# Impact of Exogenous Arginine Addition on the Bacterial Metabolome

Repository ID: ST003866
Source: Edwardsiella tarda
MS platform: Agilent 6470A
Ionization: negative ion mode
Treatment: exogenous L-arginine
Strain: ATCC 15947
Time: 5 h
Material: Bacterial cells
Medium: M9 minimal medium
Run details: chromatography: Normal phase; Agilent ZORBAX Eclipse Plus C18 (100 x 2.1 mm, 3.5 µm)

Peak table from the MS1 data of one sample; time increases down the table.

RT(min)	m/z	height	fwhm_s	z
0.18	176.857	1.2e6	13	-
0.18	366.905	1.2e6	10	-
0.18	380.884	7.3e5	13	-
0.18	321.859	5.6e5	12	-
0.18	175.849	5.5e5	13	-
0.18	423.811	4.2e5	7	-
0.19	365.861	1.2e6	13	-
0.19	306.884	1.1e6	10	-
0.19	349.887	8.7e5	9	-
0.19	337.902	7.7e5	8	-
0.19	277.882	6.0e5	11	-
0.19	452.815	5.8e5	9	-
0.19	249.941	5.7e5	8	-
0.19	512.836	5.0e5	7	-
0.19	194.868	4.9e5	10	-
0.19	481.817	4.9e5	6	-
0.19	219.014	4.2e5	19	-
0.19	215.019	4.0e5	14	-
0.20	221.030	4.9e5	19	-
0.21	294.885	5.7e5	12	-
0.21	304.856	4.8e5	13	-
0.22	321.907	4.1e5	7	-
0.23	176.948	1.8e6	10	-
0.23	308.899	7.2e5	11	-
0.23	293.051	6.4e5	19	-
0.23	251.040	5.7e5	19	-
0.23	321.082	5.1e5	20	-
0.23	322.864	4.7e5	13	-
0.23	335.874	4.2e5	12	-
0.24	247.045	6.1e5	27	-
0.24	104.919	4.7e5	14	-
0.24	323.062	4.1e5	17	-
0.25	146.960	5.6e5	16	-
0.26	179.935	3.4e6	12	-
0.26	265.056	2.8e6	19	-
0.26	151.940	2.2e6	8	-
0.26	295.067	1.1e6	18	-
0.26	367.785	8.9e5	8	-
0.26	106.942	8.3e5	10	-
0.26	406.810	5.0e5	8	-
